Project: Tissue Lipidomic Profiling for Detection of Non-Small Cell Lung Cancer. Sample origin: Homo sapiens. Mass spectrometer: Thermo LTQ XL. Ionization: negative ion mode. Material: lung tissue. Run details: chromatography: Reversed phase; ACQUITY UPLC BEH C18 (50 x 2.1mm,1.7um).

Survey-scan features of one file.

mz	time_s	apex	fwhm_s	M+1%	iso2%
244.8761	33	6.3e5	12	-	-
150.0407	33	6.2e5	15	-	-
353.1600	35	1.9e6	12	15	-
225.0607	35	1.6e6	21	-	-
179.0548	35	1.5e6	19	-	-
121.0279	35	1.1e6	12	-	-
213.0483	35	1.1e6	15	-	-
132.0287	35	1.0e6	25	-	-
236.0143	35	1.0e6	15	-	-
128.9580	35	9.6e5	19	-	-
276.0767	35	8.7e5	17	-	-
172.9845	35	8.1e5	13	-	-
366.9185	35	5.8e5	10	-	-
242.1753	35	5.7e5	12	-	-
488.2369	37	2.3e6	10	19	-
461.0324	37	1.5e6	10	27	94
152.0339	37	9.7e5	8	-	-
515.0868	37	7.9e5	8	-	-
267.1133	37	6.1e5	10	-	-
539.0480	39	2.6e6	10	-	-
471.0609	39	2.5e6	10	18	62
541.0450	39	1.7e6	10	26	22
395.2430	39	6.5e5	10	-	-
173.1031	41	1.7e6	25	9	-
210.0761	41	8.0e5	13	-	-
239.0665	41	7.6e5	8	-	-
666.0592	43	5.1e7	10	49	14
265.1472	43	4.6e6	10	13	-
664.0641	43	2.5e6	10	43	-
154.0607	43	1.7e6	41	7	-
222.1126	43	6.7e5	10	-	-
619.2880	45	3.9e6	10	32	-
311.1681	45	2.7e6	10	17	5
233.1538	45	1.9e6	12	15	-
309.1735	45	1.3e6	10	21	-
595.2880	47	1.4e6	10	25	-
353.1997	47	9.0e5	8	18	-
531.2716	47	7.0e5	8	34	-
334.1655	47	6.7e5	8	-	-
555.2716	47	6.5e5	8	32	-
498.2617	47	6.4e5	10	31	-
507.2716	49	3.9e6	10	27	-
293.1787	51	3.7e6	10	14	-
325.1837	51	2.7e6	12	22	5
250.1441	51	2.5e6	10	16	-
524.2767	51	2.1e6	10	27	-
588.3298	51	1.6e6	10	30	-
538.3139	51	7.7e5	10	31	-
621.3038	51	6.4e5	10	24	-
500.2775	54	1.9e7	10	27	5
564.3296	54	3.1e6	10	31	7
357.1350	54	9.2e5	6	23	-
568.2651	54	6.6e5	10	27	-
557.2876	54	6.4e5	12	27	-
133.9980	54	6.2e5	31	-	-
571.2879	56	3.8e6	10	29	-
476.2772	56	2.8e6	10	23	-
526.2930	56	2.6e6	10	31	-
339.1993	56	2.5e6	10	21	-
528.2720	56	2.2e6	8	27	-
118.0031	56	7.7e5	25	-	-
597.3037	58	3.1e6	12	30	9
522.2826	58	3.0e6	12	26	-
337.2049	58	1.2e6	8	19	-
496.2670	58	8.3e5	10	21	-
362.2364	58	6.6e5	10	-	-
785.4080	58	6.4e5	10	47	-
509.2874	60	1.4e7	15	28	5
483.2718	60	5.7e6	12	24	5
473.2815	60	1.6e6	8	32	-
255.2321	60	1.4e6	10	19	-
444.3322	60	9.5e5	10	-	-
388.2519	60	6.9e5	10	28	-
381.2307	60	5.9e5	10	-	-
489.2764	62	2.7e6	21	33	6
281.2478	62	1.2e6	10	16	-
158.9771	62	7.1e5	23	15	15
470.3476	62	6.6e5	10	33	-
694.3343	62	6.3e5	10	41	-
502.2943	62	5.8e5	10	28	-
480.3094	64	1.5e6	10	24	-
435.2508	64	6.5e5	15	26	-
540.3299	66	3.7e7	13	28	5
528.3084	66	2.8e6	10	31	15
769.4132	66	2.1e6	8	41	-
584.3559	66	8.8e5	10	27	-
321.2099	66	8.1e5	15	16	-
653.4051	66	6.1e5	8	-	-
452.2775	68	2.1e7	10	24	3
566.3453	68	5.3e6	12	30	6
655.4206	68	1.7e6	8	48	-
691.3974	68	1.6e6	10	39	-
478.2929	70	1.3e7	13	26	-
524.3343	72	1.4e6	8	28	-
599.3198	74	4.7e7	10	31	7
526.3503	74	3.1e6	10	33	5
118.0031	74	9.5e5	25	-	-
133.9980	74	7.1e5	8	-	-
145.9981	74	6.1e5	21	-	-
436.2825	76	2.4e7	10	25	-
524.2983	76	1.3e7	10	27	5
390.2676	76	3.2e6	8	22	-
554.3450	76	1.2e6	10	31	-
231.9307	76	6.1e5	10	-	-
511.3030	78	1.4e7	24	26	5
462.2982	78	6.2e6	24	25	-
438.2991	78	2.5e6	12	24	4
466.2928	78	1.5e6	12	23	-
552.3660	78	1.1e6	10	31	-
283.2635	81	1.0e6	10	20	-
472.3632	81	8.6e5	10	27	-
585.3399	87	7.2e5	12	34	-
568.3610	89	2.4e7	12	32	6
425.3264	89	1.6e6	12	32	-
508.3396	89	8.0e5	14	30	-
419.2560	91	7.4e6	14	28	4
450.2981	91	7.3e6	12	25	-
271.2272	91	4.4e6	14	16	2
451.2824	91	2.6e6	12	-	-
297.2427	91	2.0e6	14	20	-
369.3002	91	1.2e6	12	-	-
327.2323	91	9.1e5	16	-	-
443.3154	91	8.0e5	12	-	-
133.9980	91	7.2e5	32	-	-
391.2849	91	5.8e5	14	26	-
303.2323	93	1.0e7	12	25	3
112.9839	93	6.8e6	18	-	-
133.0127	93	6.2e6	12	5	-
124.9977	93	3.6e6	28	6	2
463.3418	93	1.6e6	12	37	-
329.2480	93	1.6e6	14	33	-
1003.6713	93	1.1e6	10	58	-
135.0282	93	1.0e6	10	-	-
146.0444	93	9.8e5	18	-	-
145.9981	93	8.0e5	28	-	-
419.3156	93	7.8e5	14	42	-
195.0498	93	7.7e5	20	14	-
325.1837	93	7.1e5	16	28	-
349.2411	93	7.0e5	12	-	-
115.0020	93	6.0e5	14	-	-
480.3086	95	2.3e8	10	25	4
285.2427	95	2.8e6	10	18	-
342.2464	95	2.2e6	10	27	-
961.6241	95	1.1e6	8	-	-
313.2379	95	1.1e6	12	24	-
124.0058	95	9.4e5	16	-	-
339.1992	95	8.3e5	14	22	-
517.3888	95	7.5e5	12	38	-
132.0287	95	6.9e5	12	-	-
120.0778	95	6.4e5	10	-	-
452.3148	95	6.3e5	14	25	-
409.2718	95	6.3e5	14	28	-
667.5317	97	3.7e6	8	43	10
506.3236	97	2.6e6	10	31	-
293.1748	97	2.1e6	18	-	-
265.1472	97	1.2e6	18	-	-
427.2859	97	1.2e6	14	26	-
480.3376	97	8.6e5	10	-	-
500.2772	97	8.0e5	16	30	-
666.5352	97	7.5e5	8	-	-
578.3455	97	7.3e5	8	31	-
358.2415	97	5.8e5	14	-	-
355.3210	99	3.3e6	10	26	-
435.2873	99	2.2e6	14	-	-
354.3006	99	9.2e5	8	9	-
279.2321	99	7.4e5	10	-	-
447.3482	99	6.9e5	12	34	-
421.3318	99	6.5e5	12	31	-
112.9840	100	6.0e6	20	-	-
445.3313	100	3.2e6	10	34	-
403.2611	100	2.0e6	10	26	-
313.2743	100	1.6e6	6	23	-
126.9034	100	7.0e5	20	-	-
537.4147	103	1.1e6	18	-	-
437.3027	105	1.6e6	8	-	-
418.2988	105	1.3e6	8	27	-
464.3138	107	4.0e7	12	24	-
554.3817	107	1.1e6	12	32	5
466.3305	112	2.8e6	12	31	-
299.2586	123	1.7e6	10	19	-
491.3190	124	1.1e6	11	34	5
206.9717	124	8.9e5	127	-	-
436.2823	124	6.4e5	9	24	-
178.9765	124	6.2e5	93	-	-
133.9981	125	6.4e5	17	8	-
293.1751	126	1.4e6	12	19	-
124.0058	126	6.3e5	9	-	-
145.9981	126	6.0e5	115	-	-
112.9840	128	4.3e6	15	-	-
124.9977	128	2.3e6	19	-	-
447.3473	128	9.9e5	9	31	-
174.9548	128	9.4e5	61	-	-
281.2480	128	7.6e5	7	19	-
478.3293	128	7.3e5	9	29	-
473.3628	128	6.0e5	9	33	-
265.1473	131	8.1e5	21	-	-
505.3344	132	9.2e5	9	31	-
465.3035	133	7.7e7	9	29	4
170.8319	133	1.7e6	21	7	54
531.3446	133	1.1e6	10	36	35
168.8349	135	1.1e6	21	-	-
508.3394	135	8.9e5	12	27	-
139.0055	136	5.9e5	15	-	-
133.9981	137	5.8e5	45	-	-
455.3176	138	6.1e5	13	30	-
126.9035	139	7.3e5	21	-	-
112.9840	142	2.8e6	11	-	-
495.3143	147	1.1e6	8	30	-
479.3191	149	1.6e6	11	27	4
561.3787	149	1.1e6	14	33	7
112.9840	150	3.1e6	8	-	-
446.3301	151	6.1e5	8	29	-
112.9840	156	3.1e6	10	-	-
492.3451	157	9.9e5	13	28	5
509.3295	162	1.3e6	10	32	4
591.3896	164	1.0e6	12	36	7
443.2467	169	8.9e5	11	31	9
165.0395	178	7.3e5	8	-	-
951.5750	180	1.1e6	11	62	46
493.3349	182	6.3e6	8	32	4
509.3294	182	1.4e6	12	33	6
465.3034	183	3.3e6	11	30	4
915.5978	183	8.3e5	12	66	19
961.6037	183	7.0e5	11	58	22
133.9981	183	5.7e5	5	-	-
507.3503	184	3.7e6	8	31	4
815.4861	184	1.4e6	14	52	-
505.3316	184	1.0e6	9	37	-
265.1473	184	8.7e5	14	17	5
293.1750	184	7.9e5	20	19	-
283.2636	184	7.0e5	9	20	-
124.0058	184	6.3e5	8	-	-
126.9035	187	7.7e5	19	-	-
605.4051	188	9.7e5	11	39	10
490.3563	188	9.0e5	9	32	-
139.0056	188	6.5e5	15	-	-
133.9981	190	5.8e5	12	-	-
112.9840	194	3.5e6	34	-	-
791.4860	195	1.6e6	15	50	-
583.3764	195	6.6e5	9	42	32
865.5016	196	1.4e6	11	59	18
112.9840	197	3.2e6	4	-	-
767.4860	203	3.0e6	13	48	14
841.5013	208	1.3e6	11	52	-
112.9840	209	3.0e6	15	-	-
474.3612	210	7.3e5	9	31	-
717.5179	211	5.9e5	12	41	12
817.5016	217	4.7e6	15	52	-
867.5169	227	1.1e6	13	59	-
793.5015	230	5.8e6	17	50	-
239.0588	230	7.1e5	9	-	-
803.1956	230	6.6e5	9	78	67
165.0394	230	5.9e5	9	-	-
743.4859	231	2.3e6	26	42	13
446.3756	234	1.4e6	23	31	5
769.5021	236	2.2e7	18	-	-
905.5171	237	9.5e5	12	57	-
770.5050	240	1.1e7	19	28	-
112.9839	241	2.0e6	12	-	-
843.5168	241	9.5e5	14	63	-
133.9980	248	5.7e5	17	-	-
848.5434	249	1.2e6	13	50	15
855.5017	253	7.5e5	18	53	-
819.5171	254	1.1e7	21	52	-
112.9839	260	1.8e6	8	-	-
831.5016	261	6.6e5	22	-	-
869.5325	263	7.6e5	15	55	-
719.5336	264	1.3e7	12	41	11
857.5168	264	2.2e6	20	51	15
845.5323	264	9.1e5	20	53	19
767.4855	266	2.1e6	12	49	-
133.9980	266	5.8e5	16	-	-
722.4966	267	4.6e6	12	43	10
719.4870	268	1.4e6	18	43	13
145.9980	269	6.1e5	8	-	-
795.5169	270	1.6e7	11	50	-
552.4621	270	1.0e6	11	30	8
745.5495	271	1.3e7	12	44	12
821.5314	271	4.9e6	12	49	14
720.8957	271	6.0e5	11	65	-
745.5014	273	1.7e7	9	45	12
798.5276	273	3.8e6	12	48	-
112.9839	273	1.2e6	5	-	-
743.4856	274	3.7e6	9	45	-
748.5120	275	4.0e6	18	40	11
874.5586	275	1.5e6	14	49	-
1151.7041	283	4.1e6	9	65	25
126.9690	291	1.1e6	8	-	-
148.9978	291	8.3e5	41	-	-
145.9981	292	1.1e6	35	-	-
771.4433	294	2.8e6	11	49	-
771.4236	294	1.4e6	9	-	-
192.8809	294	1.4e6	11	-	-
771.6123	294	1.1e6	9	-	-
874.5255	295	1.1e6	14	-	-
783.5155	295	9.2e5	5	63	-
771.5178	296	5.7e8	11	47	13
745.5014	296	5.9e7	11	43	12
795.5164	296	4.3e7	11	48	-
819.5166	296	3.1e7	10	48	-
770.5045	296	1.7e7	10	-	-
743.4854	296	1.0e7	9	67	-
850.5585	296	6.0e6	15	57	18
778.5134	296	4.7e6	13	45	25
757.5024	296	3.2e6	10	36	-
867.5378	296	2.7e6	8	52	39
787.5117	296	2.5e6	8	44	27
871.5485	296	1.7e6	10	47	-
710.4752	296	1.5e6	6	-	-
781.4945	296	1.2e6	9	-	-
265.1475	296	1.0e6	15	-	-
817.5021	296	8.2e5	11	-	-
821.5323	297	1.2e8	11	52	14
797.5320	297	5.7e7	11	50	13
793.5010	297	3.6e7	9	51	-
807.5010	297	3.0e7	8	49	12
881.5169	297	2.2e7	9	54	-
907.5320	297	8.2e6	8	56	-
832.5116	297	5.5e6	7	-	-
736.4906	297	4.5e6	7	51	-
806.4953	297	3.7e6	7	-	-
786.5065	297	3.1e6	7	-	-
733.5029	297	3.0e6	15	51	17
831.5009	297	2.3e6	8	-	-
767.4867	297	1.9e6	11	74	-
690.5064	297	1.5e6	9	45	-
847.5489	297	1.4e6	21	-	-
706.4666	297	9.7e5	7	-	-
804.5305	297	7.0e5	8	-	-
193.1316	297	6.8e5	10	-	-
933.5464	297	6.2e5	10	-	-
718.4772	297	6.1e5	10	-	-
717.4713	297	5.8e5	14	-	-
857.5178	298	5.1e8	9	51	16
841.5227	298	1.3e6	8	57	-
214.3811	298	1.3e6	7	-	-
845.5241	298	1.3e6	11	66	-
858.4505	298	1.1e6	5	-	-
855.5007	298	1.0e6	9	48	-
731.4858	298	9.3e5	10	-	-
181.0142	298	7.2e5	90	-	-
901.5422	298	6.7e5	10	-	-
133.0127	298	6.7e5	22	-	-
214.6318	298	6.5e5	8	-	-
883.5332	299	2.8e8	10	54	16
759.5167	299	1.6e7	14	49	14
231.9307	299	4.4e6	7	-	-
733.5484	299	3.7e6	10	44	-
187.9406	299	2.2e6	15	-	-
732.4822	299	1.3e6	14	-	-
873.5590	299	7.9e5	9	-	-
693.4700	300	2.1e7	9	43	12
909.5481	300	1.1e7	13	57	17
139.0056	300	8.6e5	14	-	-
157.9982	300	7.2e5	29	-	-
220.8848	300	6.8e5	9	-	-
126.9035	302	9.7e5	16	-	-
848.5507	303	7.4e5	19	-	-
782.4962	304	5.7e6	13	41	10
826.5589	306	7.2e6	21	53	14
149.9930	306	3.7e6	57	7	-
118.0031	306	1.8e6	28	7	-
719.4857	307	3.2e7	9	44	11
833.5171	308	4.0e7	18	48	14
769.5012	308	3.4e7	9	-	-
133.9980	310	7.6e5	46	-	-
191.0185	311	2.1e6	28	-	-
785.5318	311	1.1e6	10	54	-
121.0027	311	8.7e5	37	-	-
861.5390	317	2.8e6	19	22	-
736.4906	320	1.3e6	17	48	-
758.4965	322	2.2e6	31	39	9
762.5042	324	1.8e6	28	47	15
788.5454	325	1.3e6	16	44	14
118.0031	327	1.0e6	14	-	-
145.9981	328	7.0e5	7	-	-
850.5591	329	6.6e6	15	54	24
808.5494	329	7.7e5	14	44	-
876.5746	333	1.2e6	14	62	-
112.9839	334	7.7e5	8	-	-
712.4910	334	7.3e5	33	54	13
738.5070	335	2.0e6	27	44	13
133.9980	339	5.7e5	10	-	-
554.4777	340	2.7e6	12	43	10
810.5641	341	7.1e5	14	46	17
145.9981	342	6.7e5	27	-	-
773.5336	343	1.3e8	20	46	-
750.5282	344	2.3e7	13	42	11
687.5422	344	1.8e6	15	56	15
747.5651	346	8.3e7	14	45	12
871.5304	346	2.9e6	12	52	19
836.5797	346	7.2e5	20	58	-
747.5165	347	2.7e7	17	44	11
775.5389	347	1.6e7	20	-	-
784.5120	347	2.8e6	27	48	-
843.5379	347	2.8e6	13	54	15
869.5532	348	4.1e6	13	51	-
707.4848	348	6.5e5	13	43	12
797.5322	349	3.3e6	21	53	-
773.4588	349	6.2e5	20	52	-
